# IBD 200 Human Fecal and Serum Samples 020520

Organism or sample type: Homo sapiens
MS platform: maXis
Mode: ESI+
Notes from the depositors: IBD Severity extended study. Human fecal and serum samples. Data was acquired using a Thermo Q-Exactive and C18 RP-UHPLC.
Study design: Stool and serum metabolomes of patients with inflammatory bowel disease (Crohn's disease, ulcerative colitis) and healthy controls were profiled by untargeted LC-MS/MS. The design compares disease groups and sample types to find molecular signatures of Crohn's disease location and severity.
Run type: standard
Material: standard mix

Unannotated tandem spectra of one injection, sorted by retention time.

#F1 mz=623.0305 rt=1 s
Trace (up to 5%) at m/z 289.9412, 351.9584, 457.9824.
Minor (5 to 25%) at m/z 331.9525, 393.9701, 413.9756, 415.9726, 455.9862, 475.9928, 541.0078, 558.0170.
Major (25 to 60%) at m/z 477.9892.
Dominant (over 60%) at m/z 540.0071, 623.0320.

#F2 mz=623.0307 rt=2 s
Trace (up to 5%) at m/z 351.9618, 457.9829.
Minor (5 to 25%) at m/z 331.9530, 393.9700, 413.9762, 415.9735, 455.9874, 475.9937, 541.0099, 558.0168.
Major (25 to 60%) at m/z 477.9883.
Dominant (over 60%) at m/z 540.0061, 623.0320.

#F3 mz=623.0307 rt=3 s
Trace (up to 5%) at m/z 331.9551, 351.9634, 559.0217.
Minor (5 to 25%) at m/z 393.9710, 413.9785, 415.9738, 455.9883, 475.9929, 541.0098, 558.0162.
Major (25 to 60%) at m/z 477.9897.
Dominant (over 60%) at m/z 540.0062, 623.0315.

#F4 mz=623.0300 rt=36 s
Trace (up to 5%) at m/z 351.9611, 457.9811.
Minor (5 to 25%) at m/z 331.9541, 393.9708, 413.9783, 415.9731, 455.9881, 475.9945, 541.0087.
Major (25 to 60%) at m/z 477.9883, 558.0168.
Dominant (over 60%) at m/z 540.0065, 623.0317.

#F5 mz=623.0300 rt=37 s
Trace (up to 5%) at m/z 289.9453, 395.9653, 457.9828, 478.9930.
Minor (5 to 25%) at m/z 331.9525, 351.9611, 393.9703, 413.9764, 415.9734, 455.9877, 475.9941, 541.0076.
Major (25 to 60%) at m/z 477.9897, 558.0175.
Dominant (over 60%) at m/z 540.0067, 623.0324.

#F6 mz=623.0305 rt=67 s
Trace (up to 5%) at m/z 289.9423, 331.9541, 351.9597, 457.9860, 559.0190.
Minor (5 to 25%) at m/z 393.9707, 413.9774, 415.9720, 455.9881, 475.9939, 541.0085, 558.0171.
Major (25 to 60%) at m/z 477.9880.
Dominant (over 60%) at m/z 540.0067, 623.0312.

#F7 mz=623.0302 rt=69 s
Trace (up to 5%) at m/z 353.9546, 395.9681, 478.9864, 559.0173.
Minor (5 to 25%) at m/z 289.9417, 331.9527, 351.9582, 393.9706, 413.9758, 415.9716, 455.9873, 475.9943, 541.0111.
Major (25 to 60%) at m/z 477.9907, 558.0153.
Dominant (over 60%) at m/z 540.0063, 623.0319.

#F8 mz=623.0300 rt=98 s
Trace (up to 5%) at m/z 457.9822.
Minor (5 to 25%) at m/z 331.9546, 351.9603, 393.9715, 413.9767, 415.9724, 455.9879, 475.9941, 541.0077.
Major (25 to 60%) at m/z 477.9895, 558.0161.
Dominant (over 60%) at m/z 540.0058, 623.0317.

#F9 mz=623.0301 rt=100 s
Trace (up to 5%) at m/z 353.9547, 478.9893.
Minor (5 to 25%) at m/z 331.9521, 351.9598, 393.9695, 413.9743, 415.9748, 455.9863, 475.9928, 541.0101, 558.0170.
Major (25 to 60%) at m/z 477.9903.
Dominant (over 60%) at m/z 540.0067, 623.0321.

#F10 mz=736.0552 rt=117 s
Minor (5 to 25%) at m/z 115.0362, 622.0451, 644.4678, 645.0187.
Dominant (over 60%) at m/z 644.0117.

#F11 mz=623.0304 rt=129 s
Trace (up to 5%) at m/z 457.9839, 478.9886.
Minor (5 to 25%) at m/z 331.9518, 351.9592, 393.9710, 413.9781, 415.9715, 455.9860, 475.9927, 541.0097.
Major (25 to 60%) at m/z 477.9899, 558.0149.
Dominant (over 60%) at m/z 540.0059, 623.0313.

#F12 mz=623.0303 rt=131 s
Trace (up to 5%) at m/z 351.9601.
Minor (5 to 25%) at m/z 331.9548, 393.9697, 413.9766, 415.9726, 455.9844, 475.9958, 541.0064, 558.0151.
Major (25 to 60%) at m/z 477.9886.
Dominant (over 60%) at m/z 540.0058, 623.0325.

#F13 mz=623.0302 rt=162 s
Trace (up to 5%) at m/z 289.9436, 353.9561, 457.9851, 559.0153.
Minor (5 to 25%) at m/z 331.9535, 351.9582, 393.9717, 413.9790, 415.9742, 455.9862, 475.9941, 541.0083.
Major (25 to 60%) at m/z 477.9895, 558.0173.
Dominant (over 60%) at m/z 540.0056, 623.0323.

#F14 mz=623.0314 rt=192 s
Trace (up to 5%) at m/z 331.9551.
Minor (5 to 25%) at m/z 393.9720, 413.9759, 415.9737, 455.9885, 475.9917, 477.9896, 541.0086, 558.0159.
Dominant (over 60%) at m/z 540.0051, 623.0320.

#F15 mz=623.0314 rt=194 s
Trace (up to 5%) at m/z 331.9551, 478.9857.
Minor (5 to 25%) at m/z 393.9701, 413.9755, 415.9725, 455.9866, 475.9916, 477.9895, 541.0052, 558.0156.
Dominant (over 60%) at m/z 540.0060, 623.0322.

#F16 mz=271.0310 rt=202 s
Trace (up to 5%) at m/z 66.0405, 115.0168, 157.0104.
Minor (5 to 25%) at m/z 65.0399, 80.0496, 93.0536, 109.0471, 110.0605, 116.0283, 156.0112.
Dominant (over 60%) at m/z 92.0499, 108.0445.

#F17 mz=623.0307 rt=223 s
Trace (up to 5%) at m/z 353.9543.
Minor (5 to 25%) at m/z 331.9539, 393.9712, 413.9754, 415.9720, 455.9877, 475.9953, 541.0087, 558.0158.
Major (25 to 60%) at m/z 477.9884.
Dominant (over 60%) at m/z 540.0057, 623.0319.

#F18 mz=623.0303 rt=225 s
Trace (up to 5%) at m/z 351.9586, 395.9664, 457.9819, 559.0199.
Minor (5 to 25%) at m/z 331.9551, 393.9697, 413.9763, 415.9721, 455.9843, 475.9954, 541.0072, 558.0166.
Major (25 to 60%) at m/z 477.9898.
Dominant (over 60%) at m/z 540.0068, 623.0325.

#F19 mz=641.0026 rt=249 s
Minor (5 to 25%) at m/z 604.8465.
Major (25 to 60%) at m/z 622.0275.
Dominant (over 60%) at m/z 602.0234.

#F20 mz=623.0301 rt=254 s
Trace (up to 5%) at m/z 289.9440, 457.9876.
Minor (5 to 25%) at m/z 331.9549, 351.9587, 393.9717, 413.9770, 415.9746, 455.9872, 475.9945, 477.9898, 478.9830, 541.0045, 558.0167.
Dominant (over 60%) at m/z 540.0063, 623.0326.

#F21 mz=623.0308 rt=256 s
Trace (up to 5%) at m/z 331.9542.
Minor (5 to 25%) at m/z 351.9603, 393.9691, 413.9791, 415.9727, 455.9873, 475.9935, 541.0073.
Major (25 to 60%) at m/z 477.9896, 558.0163.
Dominant (over 60%) at m/z 540.0063, 623.0325.

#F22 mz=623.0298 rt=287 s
Trace (up to 5%) at m/z 331.9528.
Minor (5 to 25%) at m/z 351.9595, 393.9717, 413.9753, 415.9721, 455.9873, 475.9957, 541.0082, 558.0174.
Major (25 to 60%) at m/z 477.9893.
Dominant (over 60%) at m/z 540.0060, 623.0308.

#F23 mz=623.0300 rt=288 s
Trace (up to 5%) at m/z 289.9447, 351.9587, 457.9803, 478.9868, 559.0198.
Minor (5 to 25%) at m/z 331.9533, 393.9704, 413.9769, 415.9717, 455.9864, 475.9927, 541.0078.
Major (25 to 60%) at m/z 477.9905, 558.0182.
Dominant (over 60%) at m/z 540.0051, 623.0319.

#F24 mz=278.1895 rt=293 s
Minor (5 to 25%) at m/z 103.0543, 115.0543, 192.0906, 217.1011, 219.1122.
Major (25 to 60%) at m/z 129.0705, 155.0857, 178.0776, 179.0851, 203.0855, 204.0916, 205.1008, 233.1320.
Dominant (over 60%) at m/z 91.0545, 105.0702, 117.0702, 191.0851, 218.1087.

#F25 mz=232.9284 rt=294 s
Minor (5 to 25%) at m/z 84.9588, 141.0684, 178.0763, 179.0801, 190.0805, 192.0918, 231.1145.
Major (25 to 60%) at m/z 91.0548, 105.0699, 117.0700, 155.0871, 203.0852, 204.0906, 217.1019, 219.1119.
Dominant (over 60%) at m/z 191.0871, 205.1028, 218.1086.

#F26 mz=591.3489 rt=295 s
Trace (up to 5%) at m/z 91.0557, 261.1105, 280.1964, 375.9634.
Minor (5 to 25%) at m/z 233.1329, 279.1946.
Dominant (over 60%) at m/z 278.1908.

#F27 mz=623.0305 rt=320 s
Trace (up to 5%) at m/z 331.9529, 457.9809, 478.9823.
Minor (5 to 25%) at m/z 351.9612, 393.9701, 413.9772, 415.9731, 455.9872, 475.9944, 477.9881, 541.0110, 558.0147.
Dominant (over 60%) at m/z 540.0060, 623.0314.

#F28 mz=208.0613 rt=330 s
Major (25 to 60%) at m/z 70.9808, 102.9697, 114.9180, 129.0714, 131.0012.
Dominant (over 60%) at m/z 84.9603, 184.1125.

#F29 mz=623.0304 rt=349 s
Trace (up to 5%) at m/z 289.9427, 331.9532, 351.9601.
Minor (5 to 25%) at m/z 393.9697, 413.9752, 415.9710, 455.9862, 475.9939, 541.0085, 558.0152.
Major (25 to 60%) at m/z 477.9891.
Dominant (over 60%) at m/z 540.0051, 623.0303.

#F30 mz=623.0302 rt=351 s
Trace (up to 5%) at m/z 351.9629.
Minor (5 to 25%) at m/z 331.9514, 393.9715, 413.9779, 415.9729, 455.9876, 475.9935, 541.0094, 559.0192.
Major (25 to 60%) at m/z 477.9896, 558.0158.
Dominant (over 60%) at m/z 540.0054, 623.0313.

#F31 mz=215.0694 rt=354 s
Trace (up to 5%) at m/z 90.9037, 92.9002, 113.9646, 121.0167, 156.0803, 158.9242, 184.0840.
Minor (5 to 25%) at m/z 56.9662, 84.9603, 84.9968, 185.1128, 196.1114, 213.1105.
Major (25 to 60%) at m/z 103.0073.
Dominant (over 60%) at m/z 184.1119, 212.1076.

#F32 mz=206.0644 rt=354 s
Trace (up to 5%) at m/z 60.9595, 84.9568, 169.0879.
Minor (5 to 25%) at m/z 56.9655, 84.9976, 103.0070, 121.0177, 185.1093.
Dominant (over 60%) at m/z 184.1119.

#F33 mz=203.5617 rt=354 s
Trace (up to 5%) at m/z 154.0616.
Minor (5 to 25%) at m/z 56.9664, 84.9970, 121.0185, 139.0266, 185.1145, 190.0471, 196.1126.
Major (25 to 60%) at m/z 103.0074.
Dominant (over 60%) at m/z 184.1116.

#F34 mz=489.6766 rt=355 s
Trace (up to 5%) at m/z 268.0954, 305.0771, 314.0842, 319.0975, 334.1163, 335.1066, 344.1157, 487.0548.
Minor (5 to 25%) at m/z 328.1029, 343.1203, 489.6776.
Major (25 to 60%) at m/z 333.1119.
Dominant (over 60%) at m/z 342.1175.

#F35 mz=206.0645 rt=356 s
Minor (5 to 25%) at m/z 56.9665, 135.1418, 181.0428.
Major (25 to 60%) at m/z 84.9602, 84.9958, 103.0062, 185.1143.
Dominant (over 60%) at m/z 184.1138.

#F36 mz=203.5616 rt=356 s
Minor (5 to 25%) at m/z 56.9653, 84.9966, 103.0070, 121.0182, 156.0832, 180.0748, 196.1130.
Dominant (over 60%) at m/z 184.1105.

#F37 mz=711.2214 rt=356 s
Trace (up to 5%) at m/z 99.9913, 309.9714, 400.0841, 418.1088, 420.0940, 434.1213.
Minor (5 to 25%) at m/z 336.1218, 399.0942, 417.1058, 711.2238.
Major (25 to 60%) at m/z 398.0915.
Dominant (over 60%) at m/z 416.1018.

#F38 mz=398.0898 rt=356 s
Minor (5 to 25%) at m/z 115.9602, 268.0978, 281.0660, 292.0867, 299.0772, 310.0804, 317.0876, 328.0829, 335.1000, 336.1232, 346.0959, 370.0629, 378.0812, 398.0893.
Major (25 to 60%) at m/z 280.0632, 298.0748.
Dominant (over 60%) at m/z 316.0864, 334.0975.

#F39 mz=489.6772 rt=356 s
Trace (up to 5%) at m/z 268.0911, 269.1024, 336.1227, 344.1188, 416.1048, 487.0595.
Minor (5 to 25%) at m/z 328.1006, 343.1183, 489.6784.
Major (25 to 60%) at m/z 333.1118.
Dominant (over 60%) at m/z 342.1166.

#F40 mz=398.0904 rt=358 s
Trace (up to 5%) at m/z 288.0878, 346.0960, 378.0821, 379.3147.
Minor (5 to 25%) at m/z 280.0640, 292.0897, 299.0762, 317.0873, 318.1013, 328.0868, 335.1021, 336.1244, 360.0723, 388.0690, 398.0914.
Major (25 to 60%) at m/z 298.0762.
Dominant (over 60%) at m/z 316.0850, 334.0978.

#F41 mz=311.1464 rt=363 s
Trace (up to 5%) at m/z 140.9185, 157.0214, 286.1089.
Minor (5 to 25%) at m/z 184.1118, 240.1037, 269.1000.
Major (25 to 60%) at m/z 212.1065.
Dominant (over 60%) at m/z 268.0975.

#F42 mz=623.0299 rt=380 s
Trace (up to 5%) at m/z 331.9527, 351.9622, 457.9918.
Minor (5 to 25%) at m/z 393.9702, 413.9775, 415.9742, 455.9909, 475.9948, 541.0084, 558.0197.
Major (25 to 60%) at m/z 477.9884.
Dominant (over 60%) at m/z 540.0064, 623.0330.

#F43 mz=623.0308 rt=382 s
Trace (up to 5%) at m/z 289.9438, 559.0143.
Minor (5 to 25%) at m/z 331.9539, 351.9604, 393.9707, 413.9795, 415.9725, 455.9862, 457.9815, 475.9947, 541.0094.
Major (25 to 60%) at m/z 477.9907, 558.0161.
Dominant (over 60%) at m/z 540.0057, 623.0322.

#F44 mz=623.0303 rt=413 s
Trace (up to 5%) at m/z 353.9552, 478.9935.
Minor (5 to 25%) at m/z 331.9531, 351.9637, 393.9726, 413.9785, 415.9711, 455.9899, 457.9816, 475.9942, 541.0089.
Major (25 to 60%) at m/z 477.9877, 558.0168.
Dominant (over 60%) at m/z 540.0059, 623.0328.

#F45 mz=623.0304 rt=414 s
Trace (up to 5%) at m/z 125.9919, 290.9277, 353.9530, 478.9855.
Minor (5 to 25%) at m/z 289.9428, 331.9528, 351.9590, 393.9711, 413.9769, 415.9727, 455.9869, 457.9894, 475.9937, 541.0076.
Major (25 to 60%) at m/z 477.9911, 558.0158.
Dominant (over 60%) at m/z 540.0068, 623.0312.

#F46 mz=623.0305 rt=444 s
Trace (up to 5%) at m/z 289.9433, 351.9564, 457.9856.
Minor (5 to 25%) at m/z 331.9516, 393.9713, 413.9788, 415.9720, 455.9880, 475.9933, 541.0096.
Major (25 to 60%) at m/z 477.9904, 558.0186.
Dominant (over 60%) at m/z 540.0073, 623.0328.

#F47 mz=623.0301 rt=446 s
Trace (up to 5%) at m/z 289.9422, 351.9597, 457.9810.
Minor (5 to 25%) at m/z 331.9543, 393.9697, 413.9756, 415.9732, 455.9882, 475.9960, 541.0082, 559.0212.
Major (25 to 60%) at m/z 477.9886, 558.0152.
Dominant (over 60%) at m/z 540.0063, 623.0327.

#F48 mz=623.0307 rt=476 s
Trace (up to 5%) at m/z 351.9604, 353.9509, 457.9812.
Minor (5 to 25%) at m/z 289.9417, 331.9516, 393.9692, 413.9803, 415.9735, 455.9887, 475.9917, 541.0112, 558.0178.
Major (25 to 60%) at m/z 477.9906.
Dominant (over 60%) at m/z 540.0052, 623.0317.

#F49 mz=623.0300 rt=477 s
Trace (up to 5%) at m/z 351.9649, 353.9557, 478.9911.
Minor (5 to 25%) at m/z 331.9561, 393.9722, 413.9749, 415.9720, 455.9874, 457.9881, 475.9930, 541.0102, 558.0170.
Major (25 to 60%) at m/z 477.9878.
Dominant (over 60%) at m/z 540.0058, 623.0320.

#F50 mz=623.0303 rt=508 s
Trace (up to 5%) at m/z 289.9422, 291.9388, 395.9674.
Minor (5 to 25%) at m/z 331.9528, 351.9599, 393.9695, 413.9752, 415.9713, 455.9865, 475.9929, 541.0056, 558.0147.
Major (25 to 60%) at m/z 477.9911.
Dominant (over 60%) at m/z 540.0060, 623.0327.

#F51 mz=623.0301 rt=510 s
Trace (up to 5%) at m/z 289.9422, 329.9570, 351.9606.
Minor (5 to 25%) at m/z 331.9546, 393.9697, 413.9746, 415.9730, 455.9868, 475.9926, 541.0067, 558.0161.
Major (25 to 60%) at m/z 477.9894.
Dominant (over 60%) at m/z 540.0068, 623.0298.

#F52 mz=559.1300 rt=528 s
Trace (up to 5%) at m/z 557.4352.
Minor (5 to 25%) at m/z 184.8892, 358.0731.
Dominant (over 60%) at m/z 559.1317.

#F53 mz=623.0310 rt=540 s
Trace (up to 5%) at m/z 289.9416, 457.9915.
Minor (5 to 25%) at m/z 331.9549, 351.9595, 393.9705, 413.9773, 415.9717, 455.9893, 475.9945, 477.9892, 541.0065, 558.0167.
Dominant (over 60%) at m/z 540.0068, 623.0316.

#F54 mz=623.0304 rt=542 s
Trace (up to 5%) at m/z 269.9368, 351.9610, 353.9562, 395.9665, 478.9884.
Minor (5 to 25%) at m/z 331.9537, 393.9733, 413.9761, 415.9711, 455.9879, 457.9852, 475.9931, 541.0082.
Major (25 to 60%) at m/z 477.9902, 558.0167.
Dominant (over 60%) at m/z 540.0067, 623.0319.

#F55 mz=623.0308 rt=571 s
Trace (up to 5%) at m/z 351.9600, 457.9830.
Minor (5 to 25%) at m/z 331.9528, 393.9699, 413.9749, 415.9720, 455.9854, 475.9943, 541.0083, 558.0179.
Major (25 to 60%) at m/z 477.9897.
Dominant (over 60%) at m/z 540.0067, 623.0316.

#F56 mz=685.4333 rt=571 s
Trace (up to 5%) at m/z 557.2504, 683.6298.
Minor (5 to 25%) at m/z 97.0673, 171.0114.
Dominant (over 60%) at m/z 685.4359.

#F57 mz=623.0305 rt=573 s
Trace (up to 5%) at m/z 125.9916, 351.9596, 413.9765, 457.9797.
Minor (5 to 25%) at m/z 331.9539, 393.9702, 415.9707, 455.9865, 475.9922, 478.9909, 541.0078, 558.0155.
Major (25 to 60%) at m/z 477.9899.
Dominant (over 60%) at m/z 540.0066, 623.0331.

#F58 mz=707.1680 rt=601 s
Trace (up to 5%) at m/z 80.9489, 223.0652, 224.0667, 225.0528, 241.1009, 284.8142, 287.0080, 298.0824, 299.0583, 301.0581, 341.1581, 355.0726, 358.0725, 360.0409, 361.0315, 430.0906.
Minor (5 to 25%) at m/z 357.0693.
Dominant (over 60%) at m/z 707.1685.

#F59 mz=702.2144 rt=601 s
Minor (5 to 25%) at m/z 149.0471, 225.0409, 300.0627, 341.0186, 360.0255, 361.0247, 445.1161, 699.4223.
Major (25 to 60%) at m/z 223.0663, 285.0096, 297.0837, 371.1020, 429.0849.
Dominant (over 60%) at m/z 299.0601, 355.0700, 356.0703, 357.0675, 359.0282.

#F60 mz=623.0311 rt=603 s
Trace (up to 5%) at m/z 457.9875, 478.9924.
Minor (5 to 25%) at m/z 289.9432, 331.9518, 351.9612, 393.9719, 413.9780, 415.9724, 455.9874, 475.9919, 541.0087.
Major (25 to 60%) at m/z 477.9893, 558.0165.
Dominant (over 60%) at m/z 540.0067, 623.0319.
